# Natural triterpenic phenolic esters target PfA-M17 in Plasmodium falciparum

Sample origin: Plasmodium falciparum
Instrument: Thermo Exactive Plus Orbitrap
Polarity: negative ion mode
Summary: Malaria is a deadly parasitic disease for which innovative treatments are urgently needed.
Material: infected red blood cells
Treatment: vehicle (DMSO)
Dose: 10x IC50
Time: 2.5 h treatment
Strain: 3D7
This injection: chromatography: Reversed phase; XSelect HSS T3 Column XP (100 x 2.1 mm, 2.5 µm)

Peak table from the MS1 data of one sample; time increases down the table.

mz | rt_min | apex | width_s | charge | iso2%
333.218 | 19.46 | 9.0e5 | 6 | - | -
543.225 | 19.46 | 8.6e5 | 4 | - | -
429.278 | 19.46 | 8.4e5 | 4 | - | -
579.474 | 19.46 | 8.0e5 | 3 | - | -
688.491 | 19.46 | 7.1e5 | 4 | - | -
951.256 | 19.46 | 6.3e5 | 5 | - | -
716.535 | 19.46 | 5.3e5 | 4 | - | -
721.512 | 19.46 | 5.3e5 | 4 | - | -
690.507 | 19.46 | 5.3e5 | 3 | - | -
356.208 | 19.47 | 2.7e6 | 7 | 1 | -
473.285 | 19.47 | 2.3e6 | 6 | 1 | -
593.527 | 19.47 | 2.1e6 | 6 | 1 | -
716.486 | 19.47 | 1.9e6 | 3 | 1 | -
681.517 | 19.47 | 1.8e6 | 4 | 1 | -
527.480 | 19.47 | 1.5e6 | 4 | 1 | -
665.486 | 19.47 | 1.2e6 | 4 | 1 | -
666.471 | 19.47 | 1.2e6 | 8 | 1 | -
662.585 | 19.47 | 1.1e6 | 5 | 1 | -
719.533 | 19.47 | 9.9e5 | 5 | 1 | -
681.481 | 19.47 | 7.3e5 | 6 | 1 | -
707.496 | 19.47 | 7.1e5 | 4 | - | -
739.560 | 19.47 | 5.5e5 | 5 | 1 | -
707.533 | 19.47 | 5.4e5 | 5 | - | -
349.213 | 19.47 | 5.1e5 | 8 | - | -
260.187 | 19.48 | 4.8e6 | 5 | 1 | 16
408.239 | 19.48 | 2.1e6 | 5 | 1 | -
568.433 | 19.48 | 1.9e6 | 4 | 1 | -
634.480 | 19.48 | 1.3e6 | 4 | 1 | -
472.289 | 19.48 | 1.3e6 | 5 | - | -
326.319 | 19.48 | 1.3e6 | 6 | - | -
656.486 | 19.48 | 7.7e5 | 5 | 1 | -
614.439 | 19.48 | 5.9e5 | 7 | - | -
721.550 | 19.48 | 5.5e5 | 6 | - | -
403.237 | 19.48 | 5.5e5 | 6 | - | -
723.529 | 19.48 | 5.4e5 | 5 | - | -
779.627 | 19.48 | 5.0e5 | 3 | - | -
430.281 | 19.48 | 4.8e5 | 4 | - | -
663.470 | 19.49 | 6.9e5 | 6 | 1 | -
475.125 | 19.49 | 5.8e5 | 4 | 2 | -
543.475 | 19.49 | 5.7e5 | 4 | - | -
294.219 | 19.50 | 4.2e6 | 4 | 1 | -
325.203 | 19.50 | 2.7e6 | 9 | - | -
703.538 | 19.50 | 2.1e6 | 4 | 1 | -
409.307 | 19.50 | 1.1e6 | 8 | - | -
417.334 | 19.50 | 8.2e5 | 5 | - | -
650.548 | 19.50 | 5.0e5 | 9 | - | -
435.287 | 19.51 | 3.0e6 | 5 | 1 | -
411.359 | 19.51 | 2.2e6 | 6 | 1 | -
336.218 | 19.51 | 1.7e6 | 7 | 1 | -
369.312 | 19.51 | 1.2e6 | 6 | 1 | -
691.501 | 19.51 | 9.8e5 | 6 | 1 | -
384.276 | 19.51 | 8.6e5 | 6 | - | -
355.297 | 19.51 | 8.0e5 | 8 | - | -
263.213 | 19.51 | 7.3e5 | 5 | - | -
483.381 | 19.51 | 6.1e5 | 4 | - | -
499.376 | 19.51 | 5.6e5 | 8 | - | -
301.250 | 19.51 | 5.3e5 | 5 | - | -
335.271 | 19.52 | 4.8e6 | 5 | 1 | -
323.235 | 19.52 | 2.9e6 | 6 | 1 | -
339.302 | 19.52 | 1.2e6 | 11 | 1 | -
431.313 | 19.52 | 6.4e5 | 19 | - | -
336.229 | 19.52 | 5.7e5 | 4 | - | -
359.212 | 19.52 | 5.2e5 | 6 | - | -
526.387 | 19.53 | 2.4e6 | 4 | 1 | -
605.429 | 19.53 | 7.6e5 | 3 | - | -
372.250 | 19.53 | 6.0e5 | 15 | - | -
294.208 | 19.54 | 2.5e6 | 6 | 1 | 35
280.180 | 19.54 | 1.5e6 | 4 | - | -
634.444 | 19.54 | 1.2e6 | 3 | 1 | -
702.507 | 19.54 | 8.6e5 | 5 | - | -
469.329 | 19.54 | 7.5e5 | 5 | - | -
451.318 | 19.54 | 6.2e5 | 5 | - | -
427.245 | 19.54 | 5.2e5 | 4 | - | -
550.387 | 19.54 | 4.9e5 | 6 | - | -
328.241 | 19.54 | 4.8e5 | 7 | - | -
636.533 | 19.55 | 4.3e6 | 5 | 1 | 9
536.371 | 19.55 | 3.9e6 | 4 | 1 | -
609.460 | 19.55 | 3.6e6 | 5 | 1 | -
355.261 | 19.55 | 2.7e6 | 8 | 1 | -
441.406 | 19.55 | 9.1e5 | 5 | - | -
606.413 | 19.55 | 8.2e5 | 5 | - | -
552.402 | 19.55 | 7.2e5 | 6 | - | -
265.181 | 19.55 | 6.1e5 | 7 | - | -
483.308 | 19.55 | 6.0e5 | 5 | - | -
295.239 | 19.55 | 5.0e5 | 5 | - | -
286.203 | 19.56 | 3.3e6 | 6 | 1 | -
409.271 | 19.56 | 2.4e6 | 6 | 1 | -
318.229 | 19.56 | 2.3e6 | 6 | 1 | -
620.428 | 19.56 | 1.7e6 | 4 | 1 | -
349.250 | 19.56 | 1.5e6 | 7 | 1 | -
590.418 | 19.56 | 1.3e6 | 3 | 1 | -
258.208 | 19.56 | 5.5e5 | 4 | - | -
476.339 | 19.56 | 5.4e5 | 3 | - | -
290.176 | 19.56 | 4.9e5 | 7 | - | -
661.553 | 19.57 | 2.6e6 | 4 | 1 | -
422.292 | 19.57 | 1.4e6 | 4 | 1 | -
316.228 | 19.57 | 1.4e6 | 4 | - | -
644.465 | 19.57 | 1.3e6 | 3 | 1 | -
484.412 | 19.57 | 1.0e6 | 6 | 1 | -
561.391 | 19.57 | 9.3e5 | 12 | - | -
